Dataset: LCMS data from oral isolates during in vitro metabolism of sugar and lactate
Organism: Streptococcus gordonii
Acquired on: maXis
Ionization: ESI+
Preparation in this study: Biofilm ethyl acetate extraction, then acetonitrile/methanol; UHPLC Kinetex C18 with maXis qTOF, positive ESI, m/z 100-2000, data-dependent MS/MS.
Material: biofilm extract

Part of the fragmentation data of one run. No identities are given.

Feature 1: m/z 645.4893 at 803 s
- (150.1265,3)
- (151.1340,3)
- (173.0741,3)
- (226.9530,4)
- (304.9635,2)
- (335.3077,3)
- (359.2193,2)
- (479.3776,2)
- (504.4515,2)
- (612.4048,2)
- (615.4413,2)
- (642.5333,4)
- (642.7542,2)
- (643.4295,4)
- (643.4481,2)
- (643.4686,3)
- (643.5941,3)
- (645.4903,100)

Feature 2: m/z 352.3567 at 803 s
- (100.0714,7)
- (102.0963,7)
- (124.9959,6)
- (135.0056,6)
- (149.0032,7)
- (150.1350,6)
- (152.1447,8)
- (165.1406,8)
- (184.0746,14)
- (264.2653,10)
- (265.2735,8)
- (265.9708,6)
- (271.2757,11)
- (308.2147,6)
- (310.3497,10)
- (350.1400,6)
- (350.1848,13)
- (352.3560,100)

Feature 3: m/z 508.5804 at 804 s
- (135.0023,6)
- (150.0911,6)
- (150.1250,6)
- (158.9668,5)
- (185.1414,5)
- (230.2509,5)
- (315.0196,6)
- (411.1403,5)
- (436.3863,5)
- (451.2361,6)
- (451.3080,6)
- (464.3549,5)
- (469.3417,7)
- (471.7782,5)
- (492.5771,6)
- (505.4431,7)
- (506.4693,18)
- (508.5810,100)

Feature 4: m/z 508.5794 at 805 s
- (116.0526,3)
- (147.0806,4)
- (150.1258,4)
- (173.1169,3)
- (185.1144,4)
- (228.2291,3)
- (245.2456,4)
- (256.2977,3)
- (270.3115,5)
- (374.7452,3)
- (438.2718,4)
- (448.3282,3)
- (465.3462,3)
- (465.5012,4)
- (490.5359,3)
- (505.3870,6)
- (506.4706,12)
- (508.5792,100)

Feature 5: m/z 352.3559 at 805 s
- (125.0049,14)
- (158.9668,14)
- (184.0721,16)
- (196.1401,15)
- (214.2207,14)
- (216.9177,13)
- (247.0910,13)
- (256.2720,21)
- (264.2584,14)
- (270.2764,46)
- (271.2853,28)
- (272.2752,16)
- (280.2903,13)
- (349.1986,13)
- (350.0471,13)
- (350.1910,50)
- (350.3450,40)
- (352.3564,100)

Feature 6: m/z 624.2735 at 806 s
- (135.0009,6)
- (150.1278,17)
- (167.9396,7)
- (269.9355,7)
- (291.9371,6)
- (329.9612,7)
- (331.9550,7)
- (393.9733,9)
- (413.9747,8)
- (455.9853,8)
- (475.9987,11)
- (477.9923,13)
- (540.0089,14)
- (558.0168,9)
- (560.5016,11)
- (621.4192,6)
- (622.0294,100)
- (622.4224,6)

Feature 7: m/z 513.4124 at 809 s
- (171.1143,2)
- (244.9776,2)
- (256.2627,2)
- (283.2593,2)
- (287.1589,2)
- (311.2883,2)
- (447.3174,2)
- (471.3616,2)
- (473.3775,3)
- (510.3190,2)
- (510.3872,2)
- (510.5033,3)
- (510.5782,2)
- (511.3390,2)
- (511.4008,2)
- (511.4713,2)
- (511.5828,2)
- (513.4120,100)

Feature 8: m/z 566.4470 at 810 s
- (107.0866,9)
- (116.0547,8)
- (129.9865,8)
- (150.1261,32)
- (211.1499,10)
- (226.9545,10)
- (249.1819,8)
- (311.3145,7)
- (313.1748,8)
- (314.1900,8)
- (362.9141,9)
- (366.3171,7)
- (497.3826,7)
- (526.3604,8)
- (563.5077,18)
- (564.4515,12)
- (564.5397,27)
- (566.4457,100)

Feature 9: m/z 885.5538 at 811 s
- (135.0055,8)
- (217.1058,12)
- (226.2183,6)
- (227.0969,6)
- (405.1334,7)
- (425.3592,6)
- (441.2472,7)
- (466.5364,8)
- (494.5649,18)
- (495.5660,7)
- (523.3164,6)
- (603.3072,7)
- (605.2978,7)
- (685.3878,14)
- (686.3852,9)
- (748.5099,11)
- (883.7177,7)
- (885.5482,100)

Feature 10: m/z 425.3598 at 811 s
- (159.1174,4)
- (167.9711,4)
- (171.1196,4)
- (175.0311,4)
- (190.1686,4)
- (198.1828,6)
- (238.1758,3)
- (242.8486,3)
- (287.9622,4)
- (288.2561,4)
- (385.2456,4)
- (401.2853,4)
- (405.3501,3)
- (406.3363,4)
- (407.3575,7)
- (423.3216,4)
- (423.3574,5)
- (425.3585,100)

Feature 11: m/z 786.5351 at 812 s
- (122.0966,31)
- (124.0832,18)
- (150.1271,60)
- (184.0748,57)
- (226.2162,18)
- (332.2210,19)
- (406.3636,40)
- (407.3693,26)
- (464.5202,28)
- (652.3004,29)
- (728.5196,20)
- (782.5651,38)
- (783.5737,20)
- (784.4848,27)
- (784.5241,22)
- (784.5636,20)
- (784.6365,24)
- (786.5389,100)

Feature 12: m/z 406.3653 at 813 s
- (125.0043,3)
- (125.9994,3)
- (135.0019,11)
- (145.1034,3)
- (153.1643,3)
- (167.9944,7)
- (184.0745,18)
- (201.0962,3)
- (227.1782,3)
- (246.9255,3)
- (254.1929,3)
- (264.2698,5)
- (265.2721,3)
- (270.9747,3)
- (387.2145,4)
- (404.3018,7)
- (404.3326,3)
- (406.3653,100)

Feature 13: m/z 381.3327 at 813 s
- (109.1021,22)
- (150.1254,19)
- (172.1156,18)
- (179.1788,22)
- (202.1333,17)
- (211.2138,19)
- (236.8326,16)
- (251.8250,17)
- (287.2840,19)
- (314.9953,42)
- (315.2072,21)
- (323.3294,16)
- (353.2869,22)
- (366.3672,32)
- (367.3569,55)
- (369.2145,19)
- (379.3005,29)
- (381.3333,100)

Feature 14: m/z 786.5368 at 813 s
- (122.0964,35)
- (150.1271,24)
- (151.1342,17)
- (173.0839,17)
- (184.0725,75)
- (215.1453,17)
- (217.0984,27)
- (245.9538,19)
- (311.1429,16)
- (325.2787,19)
- (365.1336,17)
- (370.2937,17)
- (721.4522,18)
- (762.0294,16)
- (783.5919,26)
- (784.5764,26)
- (784.6943,16)
- (786.5402,100)

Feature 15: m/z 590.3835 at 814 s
- (136.1111,15)
- (150.1281,40)
- (151.1327,13)
- (156.1349,9)
- (173.0776,47)
- (363.1893,15)
- (375.2525,58)
- (376.2488,29)
- (401.2629,14)
- (402.2705,10)
- (463.3053,9)
- (549.4104,10)
- (551.4174,17)
- (587.5284,17)
- (588.4343,12)
- (588.4446,11)
- (588.5460,29)
- (590.3846,100)

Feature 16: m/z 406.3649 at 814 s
- (115.9690,14)
- (135.0023,32)
- (135.1166,14)
- (152.0775,17)
- (168.0098,14)
- (172.9206,12)
- (184.0735,53)
- (215.0167,12)
- (224.1674,12)
- (255.2154,14)
- (264.2711,23)
- (332.2174,16)
- (356.7852,12)
- (363.8002,14)
- (365.0273,12)
- (391.3332,12)
- (398.3366,14)
- (406.3651,100)

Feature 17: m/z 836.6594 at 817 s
- (146.9805,8)
- (150.1294,5)
- (173.0782,9)
- (174.0881,4)
- (184.0762,5)
- (226.9522,6)
- (421.3279,4)
- (441.2989,6)
- (466.5337,5)
- (494.5753,5)
- (652.5982,12)
- (653.5986,13)
- (654.6104,7)
- (776.5963,5)
- (832.5770,4)
- (833.6014,8)
- (834.5894,4)
- (836.6581,100)

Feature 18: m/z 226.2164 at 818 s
- (97.1016,12)
- (97.1153,5)
- (111.0796,9)
- (158.9645,11)
- (163.9639,9)
- (183.0947,10)
- (196.1068,6)
- (209.1106,8)
- (210.1047,8)
- (211.1184,9)
- (226.2157,100)

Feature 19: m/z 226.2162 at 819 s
- (97.1035,13)
- (115.9670,8)
- (117.9536,12)
- (131.0827,16)
- (141.9823,13)
- (153.9585,16)
- (158.9660,19)
- (165.1613,14)
- (184.2032,20)
- (211.1300,13)
- (212.1381,13)
- (226.2170,100)

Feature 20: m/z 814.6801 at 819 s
- (124.9995,9)
- (135.1060,10)
- (150.1278,100)
- (151.1303,12)
- (184.0737,75)
- (185.0776,8)
- (252.2650,18)
- (264.2679,24)
- (265.2709,7)
- (282.2802,11)
- (634.6114,8)
- (635.6248,8)
- (748.5262,12)
- (749.5162,7)
- (796.6547,11)
- (796.6697,10)
- (797.6620,11)
- (814.6889,26)

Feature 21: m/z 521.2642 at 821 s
- (132.9853,21)
- (135.0019,23)
- (150.1287,52)
- (179.1947,21)
- (292.1040,22)
- (298.3518,23)
- (334.1465,54)
- (411.3828,21)
- (458.3199,22)
- (460.3829,31)
- (477.3372,21)
- (477.4219,22)
- (478.3144,22)
- (478.4112,30)
- (479.3457,23)
- (518.4707,60)
- (519.4035,51)
- (519.4742,100)

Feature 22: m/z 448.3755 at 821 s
- (135.0080,16)
- (158.9669,18)
- (175.9592,13)
- (226.9502,16)
- (238.1145,21)
- (282.2721,14)
- (310.3114,14)
- (350.1441,15)
- (380.3254,14)
- (389.3556,14)
- (405.3169,13)
- (406.3245,12)
- (407.3406,23)
- (423.3031,13)
- (445.4423,15)
- (446.2972,17)
- (446.3752,21)
- (448.3739,100)

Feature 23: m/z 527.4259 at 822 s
- (122.1004,8)
- (150.1275,13)
- (162.1302,8)
- (198.1073,8)
- (218.0277,8)
- (324.8947,8)
- (366.3557,8)
- (486.3852,12)
- (487.3902,8)
- (488.3980,11)
- (508.4829,9)
- (524.3224,8)
- (524.5134,14)
- (525.3325,15)
- (525.3643,10)
- (525.4091,20)
- (525.5190,9)
- (527.4264,100)

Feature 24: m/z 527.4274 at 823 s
- (133.1025,13)
- (167.9996,12)
- (274.0901,16)
- (286.2966,12)
- (362.3458,12)
- (369.2949,13)
- (452.3578,12)
- (457.3110,15)
- (481.4547,14)
- (485.3788,24)
- (487.3905,17)
- (524.5213,15)
- (524.6140,19)
- (525.3833,14)
- (525.4177,43)
- (525.5188,22)
- (525.5869,16)
- (527.4282,100)

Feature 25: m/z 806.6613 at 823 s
- (129.9936,17)
- (146.9842,14)
- (150.1264,21)
- (167.9713,12)
- (184.0728,28)
- (210.0903,12)
- (302.7091,13)
- (439.3938,12)
- (441.3002,100)
- (442.3000,36)
- (445.2704,13)
- (680.5591,14)
- (735.5851,18)
- (737.5836,16)
- (774.6513,12)
- (803.5653,12)
- (803.6145,15)
- (804.5946,15)

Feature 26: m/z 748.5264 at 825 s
- (135.1151,15)
- (150.1275,24)
- (184.0770,19)
- (274.2121,11)
- (453.9972,11)
- (560.5153,12)
- (589.5400,11)
- (616.5622,14)
- (679.5434,100)
- (680.5494,37)
- (681.5570,27)
- (705.4901,11)
- (709.5070,12)
- (710.3624,18)
- (745.5369,24)
- (745.5907,19)
- (746.5894,14)
- (748.5264,56)

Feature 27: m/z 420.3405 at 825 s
- (109.1000,15)
- (133.1010,16)
- (149.0231,100)
- (150.0240,24)
- (163.0732,13)
- (203.0425,16)
- (209.1364,18)
- (211.1502,13)
- (216.9238,13)
- (226.9503,14)
- (378.2941,14)
- (401.3893,17)
- (402.2549,13)
- (405.3383,14)
- (418.2152,14)
- (418.3175,33)
- (418.3565,16)
- (418.4212,14)

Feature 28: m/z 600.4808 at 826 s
- (136.1095,18)
- (150.1278,68)
- (151.1286,23)
- (172.1183,24)
- (226.9599,17)
- (263.1577,16)
- (282.2786,37)
- (283.2801,15)
- (557.3928,17)
- (560.5010,42)
- (561.5167,22)
- (562.4999,28)
- (597.4630,57)
- (597.6207,19)
- (598.4594,28)
- (598.5315,37)
- (598.6230,24)
- (600.4807,100)

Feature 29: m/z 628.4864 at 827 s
- (150.1274,23)
- (173.0771,11)
- (174.0924,5)
- (199.1786,6)
- (230.0577,5)
- (270.9632,5)
- (281.1539,5)
- (343.2194,12)
- (477.4041,7)
- (560.4999,100)
- (561.5048,31)
- (562.5026,9)
- (587.4811,6)
- (625.4131,7)
- (625.5332,10)
- (625.9129,6)
- (626.4695,9)
- (626.5623,12)

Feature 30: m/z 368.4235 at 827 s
- (103.9588,7)
- (140.1408,9)
- (156.1365,10)
- (172.1154,7)
- (244.1093,7)
- (251.0736,8)
- (284.2894,7)
- (285.2902,7)
- (294.2233,8)
- (301.1767,7)
- (301.2147,6)
- (309.1903,8)
- (309.8486,8)
- (325.1097,8)
- (327.2267,8)
- (366.2144,8)
- (366.3729,6)
- (368.4232,100)

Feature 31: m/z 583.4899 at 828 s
- (122.1003,6)
- (130.1564,6)
- (135.0032,6)
- (136.1116,10)
- (150.1272,25)
- (163.1517,7)
- (189.1407,6)
- (199.1813,10)
- (236.0396,7)
- (282.2827,6)
- (286.0671,7)
- (554.4855,8)
- (580.4832,10)
- (580.5769,10)
- (581.3739,10)
- (581.4252,7)
- (581.9513,7)
- (583.4881,100)

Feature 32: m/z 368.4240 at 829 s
- (107.9698,12)
- (135.0009,9)
- (158.9617,11)
- (184.8896,12)
- (185.8867,8)
- (200.1966,11)
- (201.2116,11)
- (224.0093,10)
- (244.1029,11)
- (258.1933,11)
- (300.2412,11)
- (328.2389,9)
- (338.3428,9)
- (339.1303,9)
- (350.1734,9)
- (366.3187,14)
- (366.3742,15)
- (368.4232,100)

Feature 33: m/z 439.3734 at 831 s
- (167.9944,11)
- (179.1735,12)
- (224.1557,9)
- (255.1044,11)
- (282.2766,9)
- (283.2706,11)
- (314.2611,12)
- (337.2425,11)
- (341.1129,11)
- (371.3323,9)
- (375.3970,10)
- (380.3334,9)
- (398.3648,11)
- (436.2914,10)
- (436.3911,11)
- (437.2328,20)
- (437.3634,10)
- (439.3746,100)

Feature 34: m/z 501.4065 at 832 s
- (134.1031,14)
- (150.1262,32)
- (253.2863,12)
- (310.3081,18)
- (311.3151,13)
- (312.1443,12)
- (430.3134,12)
- (452.5017,16)
- (457.3427,16)
- (459.3657,23)
- (461.3449,32)
- (462.3405,24)
- (463.3553,26)
- (498.4249,25)
- (498.4990,14)
- (499.2792,100)
- (499.5091,30)
- (501.4131,38)

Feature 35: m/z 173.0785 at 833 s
- (119.0673,14)
- (131.0578,7)
- (134.0941,9)
- (145.0748,8)
- (146.0857,10)
- (160.0994,10)
- (173.0780,100)

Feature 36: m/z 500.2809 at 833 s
- (186.0745,2)
- (191.1885,2)
- (220.1071,3)
- (226.9530,8)
- (300.2971,3)
- (310.3090,12)
- (311.3118,4)
- (332.2905,5)
- (457.3473,3)
- (458.3435,3)
- (459.3188,3)
- (461.3389,9)
- (496.5690,2)
- (497.5740,5)
- (498.3924,5)
- (498.5048,8)
- (498.5803,3)
- (500.2820,100)

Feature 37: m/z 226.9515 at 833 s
- (98.9598,74)
- (158.9632,92)
- (170.0749,95)
- (184.0966,77)
- (185.1124,85)
- (211.1301,44)
- (225.1372,100)

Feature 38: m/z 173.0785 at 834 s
- (120.0901,14)
- (134.0986,12)
- (158.9696,7)
- (159.0886,10)
- (173.0783,100)

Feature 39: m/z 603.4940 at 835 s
- (136.1107,22)
- (144.1103,14)
- (150.1279,100)
- (151.1343,23)
- (151.1563,13)
- (156.1393,14)
- (213.1069,15)
- (263.1519,16)
- (265.9583,13)
- (353.2422,13)
- (359.0599,13)
- (452.3961,15)
- (563.4189,22)
- (600.4789,29)
- (600.5340,25)
- (601.4670,52)
- (601.5386,24)
- (603.4855,76)

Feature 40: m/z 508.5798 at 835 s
- (95.0843,5)
- (116.0539,5)
- (139.1344,5)
- (256.2563,4)
- (256.2993,7)
- (270.3166,5)
- (272.2656,4)
- (283.2704,4)
- (316.3495,4)
- (318.0026,4)
- (465.3138,5)
- (465.3723,7)
- (467.3308,8)
- (469.3355,5)
- (505.4458,9)
- (506.3722,11)
- (506.4705,22)
- (508.5795,100)

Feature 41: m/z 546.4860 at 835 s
- (129.0762,13)
- (150.1269,100)
- (151.1338,21)
- (207.0378,19)
- (298.2552,13)
- (314.1621,15)
- (411.2093,12)
- (502.4046,20)
- (503.3262,14)
- (505.4090,13)
- (506.4496,13)
- (509.3795,14)
- (521.3807,13)
- (527.4375,13)
- (543.3738,18)
- (543.5327,17)
- (544.4863,81)
- (546.4868,89)

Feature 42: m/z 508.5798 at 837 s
- (172.1129,4)
- (198.2249,4)
- (256.2625,7)
- (256.3146,4)
- (270.3206,4)
- (327.9978,4)
- (465.3075,4)
- (465.3646,4)
- (466.3690,5)
- (467.3299,12)
- (469.3508,6)
- (470.3477,5)
- (505.4494,6)
- (506.3499,4)
- (506.3829,5)
- (506.4735,13)
- (506.5555,4)
- (508.5821,100)

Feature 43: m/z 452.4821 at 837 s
- (102.0964,10)
- (121.1018,10)
- (123.1172,8)
- (135.0070,9)
- (173.0908,10)
- (179.0934,8)
- (228.2324,13)
- (229.2405,9)
- (230.2329,9)
- (233.1805,9)
- (256.2625,12)
- (284.2937,10)
- (310.0414,8)
- (407.2436,9)
- (437.1972,8)
- (450.3788,15)
- (450.4969,9)
- (452.4814,100)

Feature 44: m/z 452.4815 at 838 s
- (96.0766,8)
- (116.1020,7)
- (135.0044,16)
- (202.9915,9)
- (228.2327,13)
- (243.2800,7)
- (256.2630,13)
- (258.2673,8)
- (270.9831,9)
- (285.3073,8)
- (313.3373,9)
- (383.3081,8)
- (395.3831,8)
- (410.4469,7)
- (413.2458,8)
- (450.3710,15)
- (450.4069,15)
- (452.4819,100)

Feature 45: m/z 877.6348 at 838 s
- (150.1268,39)
- (164.1474,12)
- (185.9929,13)
- (217.1060,20)
- (315.1824,11)
- (351.1503,13)
- (403.2454,11)
- (421.3441,11)
- (508.3124,12)
- (556.4798,12)
- (738.5458,14)
- (739.5490,11)
- (791.9846,11)
- (873.6387,16)
- (875.5860,16)
- (875.6691,13)
- (875.7226,15)
- (877.6330,100)

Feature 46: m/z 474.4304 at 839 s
- (116.0441,14)
- (135.0031,33)
- (167.9959,19)
- (194.1163,23)
- (201.9663,15)
- (268.9414,13)
- (270.9759,23)
- (310.3121,100)
- (311.3128,29)
- (428.3875,15)
- (431.3317,27)
- (433.3478,49)
- (434.3537,13)
- (471.3730,17)
- (472.3259,25)
- (472.3948,20)
- (472.4696,15)
- (474.4302,48)

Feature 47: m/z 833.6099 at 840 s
- (116.0510,8)
- (150.1285,22)
- (172.1169,12)
- (184.0750,15)
- (206.1395,7)
- (217.1033,8)
- (226.9490,9)
- (240.1927,11)
- (358.2339,7)
- (379.2818,7)
- (385.2546,7)
- (494.4711,7)
- (652.5990,12)
- (794.4613,20)
- (830.5928,14)
- (831.5217,8)
- (831.6349,22)
- (833.6074,100)

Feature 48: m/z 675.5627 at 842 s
- (136.1158,7)
- (150.1279,20)
- (151.1295,8)
- (175.1495,7)
- (184.0662,7)
- (292.2994,9)
- (304.1264,7)
- (366.2594,17)
- (394.2890,11)
- (556.4932,7)
- (617.5626,10)
- (672.4931,7)
- (672.6118,12)
- (673.4664,11)
- (673.5245,12)
- (673.5837,11)
- (673.6252,9)
- (675.5604,100)

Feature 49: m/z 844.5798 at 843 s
- (136.1074,11)
- (150.1277,15)
- (151.1291,13)
- (217.1093,17)
- (253.1465,9)
- (256.0521,9)
- (267.0885,11)
- (336.9679,10)
- (407.2111,10)
- (487.1489,14)
- (547.4645,10)
- (688.6216,11)
- (749.9244,9)
- (841.4135,10)
- (841.4689,10)
- (841.6572,10)
- (841.6964,9)
- (844.5773,100)

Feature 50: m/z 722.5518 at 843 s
- (94.0758,12)
- (134.9986,28)
- (150.1288,68)
- (151.1319,24)
- (159.0797,12)
- (171.1219,11)
- (196.1093,15)
- (540.4579,15)
- (586.9601,17)
- (678.4183,12)
- (685.4236,22)
- (718.5355,14)
- (719.5422,12)
- (719.5784,23)
- (720.5070,13)
- (720.5659,14)
- (720.6470,12)
- (722.5508,100)

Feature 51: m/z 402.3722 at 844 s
- (108.0878,4)
- (132.0794,8)
- (133.0724,4)
- (133.0958,4)
- (135.0812,4)
- (148.0210,4)
- (148.0452,4)
- (150.0911,27)
- (151.0918,11)
- (152.0995,4)
- (179.0454,4)
- (191.1689,4)
- (265.9644,6)
- (288.1783,4)
- (364.8980,4)
- (386.2818,6)
- (387.3058,4)
- (402.3734,100)

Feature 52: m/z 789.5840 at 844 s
- (150.1272,34)
- (184.0680,7)
- (217.1048,10)
- (295.2005,6)
- (315.0056,8)
- (322.3204,8)
- (339.2552,6)
- (503.3393,6)
- (616.5693,8)
- (722.5510,9)
- (723.5555,7)
- (753.4114,6)
- (785.5172,6)
- (785.5919,11)
- (786.5657,10)
- (787.4926,6)
- (787.6030,12)
- (789.5844,100)

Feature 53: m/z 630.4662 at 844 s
- (150.1278,54)
- (151.1317,12)
- (164.0147,6)
- (232.2151,6)
- (311.3007,8)
- (343.1962,5)
- (362.9427,6)
- (441.3478,6)
- (561.4460,7)
- (563.4588,7)
- (571.5190,6)
- (589.4399,5)
- (627.4411,9)
- (627.5525,6)
- (628.4437,15)
- (628.5171,6)
- (628.5764,9)
- (630.4667,100)

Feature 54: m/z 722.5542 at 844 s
- (150.1270,100)
- (151.1323,12)
- (205.1292,9)
- (252.1470,12)
- (314.9985,10)
- (333.2193,12)
- (589.4219,10)
- (685.4324,12)
- (718.6080,11)
- (719.3893,15)
- (719.5159,10)
- (719.5667,16)
- (719.8018,9)
- (720.5264,13)
- (720.5769,9)
- (720.6165,12)
- (720.6386,10)
- (722.5500,56)

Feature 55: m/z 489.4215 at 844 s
- (150.1277,19)
- (199.1795,15)
- (216.9236,19)
- (226.9464,19)
- (237.1847,12)
- (270.9739,14)
- (282.2663,18)
- (333.2520,12)
- (339.1416,12)
- (445.3517,14)
- (446.3505,19)
- (446.9597,11)
- (448.3622,20)
- (486.3875,12)
- (486.4298,13)
- (487.2575,12)
- (487.3940,16)
- (489.4214,100)

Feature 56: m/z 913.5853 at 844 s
- (134.9963,9)
- (150.1277,17)
- (173.0865,10)
- (341.2780,9)
- (402.3679,17)
- (562.8495,10)
- (631.3212,12)
- (657.3461,18)
- (685.3604,12)
- (707.3501,9)
- (774.5414,10)
- (844.5746,9)
- (909.7308,13)
- (910.6202,10)
- (911.6655,10)
- (911.7249,13)
- (911.8500,12)
- (913.5875,100)

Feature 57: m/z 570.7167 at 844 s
- (135.1027,14)
- (136.1104,10)
- (150.1284,100)
- (151.1333,19)
- (169.1053,8)
- (241.1180,8)
- (271.2385,8)
- (285.2432,9)
- (313.2737,8)
- (501.4123,13)
- (527.4273,11)
- (528.4274,13)
- (530.4349,21)
- (531.4582,20)
- (568.3559,9)
- (568.4510,12)
- (568.4885,15)
- (568.5536,17)

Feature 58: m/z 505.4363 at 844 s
- (119.0866,21)
- (150.1301,23)
- (167.0052,23)
- (220.1510,21)
- (229.1049,24)
- (299.2354,22)
- (320.2692,22)
- (417.2808,22)
- (417.3458,21)
- (461.3300,28)
- (462.3318,24)
- (463.3936,37)
- (465.3563,26)
- (502.4503,21)
- (503.3100,35)
- (503.4322,64)
- (503.5313,21)
- (505.4356,100)

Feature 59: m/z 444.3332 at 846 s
- (116.0548,12)
- (158.9694,12)
- (172.1193,21)
- (191.1773,13)
- (226.9532,20)
- (246.2441,13)
- (262.9870,12)
- (266.1399,11)
- (281.2242,11)
- (397.3801,12)
- (402.3667,11)
- (403.0200,19)
- (407.3207,12)
- (441.3222,11)
- (442.2684,11)
- (442.3503,16)
- (442.4310,20)
- (444.3337,100)

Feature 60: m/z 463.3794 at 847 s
- (135.0012,24)
- (167.9917,26)
- (173.0776,23)
- (191.0616,24)
- (195.0712,33)
- (198.1324,28)
- (215.1918,23)
- (226.9576,48)
- (227.0190,26)
- (227.0790,35)
- (242.2892,57)
- (296.9915,26)
- (393.2069,25)
- (405.2658,25)
- (460.3266,24)
- (461.2727,24)
- (461.3259,100)
- (461.3775,91)

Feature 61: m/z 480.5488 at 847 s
- (165.0899,43)
- (193.0831,17)
- (211.1013,23)
- (212.2377,12)
- (240.2308,35)
- (242.2486,35)
- (286.3036,12)
- (311.3086,19)
- (336.3764,14)
- (343.2293,13)
- (434.3890,12)
- (435.3684,12)
- (439.3890,11)
- (441.3073,18)
- (477.4058,21)
- (478.4409,21)
- (478.5474,12)
- (480.5506,100)

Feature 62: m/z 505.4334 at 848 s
- (95.0455,2)
- (135.1167,2)
- (169.9709,2)
- (196.1284,3)
- (197.0275,2)
- (240.0469,2)
- (253.8755,2)
- (311.3185,3)
- (463.3526,3)
- (464.3629,3)
- (466.1769,4)
- (467.3292,2)
- (486.4015,2)
- (490.5229,2)
- (502.3534,3)
- (502.4265,3)
- (503.4352,4)
- (505.4332,100)

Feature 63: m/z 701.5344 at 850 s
- (135.0025,15)
- (136.1212,10)
- (150.1273,66)
- (151.1305,14)
- (164.1453,11)
- (173.0778,14)
- (184.0726,14)
- (193.9944,11)
- (217.1049,93)
- (218.1068,16)
- (287.2874,11)
- (368.2973,12)
- (563.5332,23)
- (583.4829,11)
- (633.5162,20)
- (699.4905,22)
- (699.9623,13)
- (701.5320,100)

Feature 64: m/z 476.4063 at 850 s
- (119.0845,7)
- (123.1164,7)
- (135.0024,13)
- (167.9908,8)
- (172.1156,7)
- (199.1452,8)
- (247.2477,8)
- (261.2600,7)
- (270.9744,32)
- (282.2832,7)
- (364.2979,8)
- (384.3493,9)
- (386.4317,8)
- (434.2526,7)
- (436.2164,7)
- (473.3737,12)
- (473.4289,8)
- (476.4057,100)

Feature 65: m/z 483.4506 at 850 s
- (116.0592,5)
- (134.0178,5)
- (156.1417,11)
- (173.1407,6)
- (212.2046,6)
- (242.2488,9)
- (258.2769,6)
- (309.9926,5)
- (310.3111,100)
- (311.3163,30)
- (312.3218,12)
- (443.3291,23)
- (445.3469,13)
- (480.4449,5)
- (480.5507,28)
- (481.3474,8)
- (481.4569,13)
- (481.5524,23)

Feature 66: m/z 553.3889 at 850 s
- (150.1263,17)
- (164.0658,15)
- (194.0083,14)
- (226.9503,13)
- (310.3116,24)
- (313.1766,14)
- (465.2682,13)
- (508.9679,13)
- (511.4016,38)
- (512.3981,22)
- (513.4060,29)
- (550.5375,32)
- (550.6290,100)
- (551.3659,26)
- (551.4199,15)
- (551.5386,31)
- (551.6282,79)
- (553.3937,53)

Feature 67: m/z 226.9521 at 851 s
- (100.0714,57)
- (111.1182,75)
- (118.9672,57)
- (124.1098,72)
- (128.1403,100)
- (142.1648,78)
- (158.9656,83)
- (167.1416,64)
- (169.0691,71)
- (184.2085,48)
- (185.1063,90)
- (185.2065,35)
- (209.1104,57)
- (212.0968,52)
- (212.1199,77)
- (225.1488,77)
- (225.2145,75)

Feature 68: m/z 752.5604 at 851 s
- (150.1279,84)
- (151.1323,20)
- (152.1340,12)
- (172.1178,13)
- (173.0782,14)
- (571.5185,16)
- (590.5549,16)
- (616.5503,15)
- (632.9984,14)
- (688.6293,36)
- (689.6375,13)
- (748.5381,17)
- (749.5073,19)
- (749.5809,35)
- (750.4890,15)
- (750.5768,34)
- (750.6878,13)
- (752.5581,100)

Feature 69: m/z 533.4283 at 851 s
- (137.0459,23)
- (150.1274,100)
- (201.0763,24)
- (219.1718,26)
- (226.9487,31)
- (270.9666,30)
- (403.2932,22)
- (466.4550,21)
- (489.4119,29)
- (490.4225,26)
- (491.3961,30)
- (491.4351,37)
- (493.3487,24)
- (530.4748,45)
- (531.3499,32)
- (531.3889,34)
- (531.4678,56)
- (533.4276,85)

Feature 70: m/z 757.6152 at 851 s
- (125.0027,17)
- (135.0010,18)
- (135.1051,28)
- (136.1109,36)
- (146.9884,18)
- (150.1275,100)
- (151.1387,29)
- (156.1465,19)
- (619.5183,24)
- (688.6179,46)
- (689.6240,30)
- (690.6306,22)
- (753.5537,32)
- (754.5827,24)
- (755.5474,32)
- (755.5952,32)
- (755.6588,36)
- (757.6156,77)

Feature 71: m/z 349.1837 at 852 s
- (164.1447,6)
- (173.0750,6)
- (223.1852,3)
- (300.9074,6)
- (333.1721,6)
- (337.1799,3)
- (347.1659,6)
- (347.2208,6)
- (349.1854,100)

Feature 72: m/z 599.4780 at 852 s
- (136.1105,6)
- (150.1284,35)
- (151.1291,5)
- (156.1341,5)
- (224.1435,5)
- (236.0581,5)
- (296.1964,6)
- (325.0128,5)
- (329.1989,5)
- (371.2859,6)
- (430.9902,7)
- (560.3865,10)
- (596.4428,14)
- (596.5026,14)
- (596.6019,7)
- (597.3528,8)
- (597.4615,40)
- (599.4777,100)

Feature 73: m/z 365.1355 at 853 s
- (91.0545,21)
- (130.1564,46)
- (131.0894,17)
- (151.1340,20)
- (159.1174,20)
- (199.1449,21)
- (200.1883,18)
- (223.1822,20)
- (226.9517,42)
- (227.9496,40)
- (256.2649,17)
- (270.0369,17)
- (278.1121,17)
- (305.1408,19)
- (312.3255,38)
- (326.1764,19)
- (363.1740,16)
- (365.1320,100)

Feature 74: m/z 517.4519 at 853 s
- (135.0046,18)
- (150.1260,100)
- (151.1292,16)
- (158.9668,8)
- (383.3936,10)
- (470.4478,9)
- (473.3888,9)
- (475.3996,10)
- (476.4034,9)
- (477.3091,13)
- (477.3809,13)
- (478.4035,15)
- (514.4468,16)
- (514.5356,14)
- (515.2861,11)
- (515.4214,11)
- (515.5322,13)
- (517.4552,51)
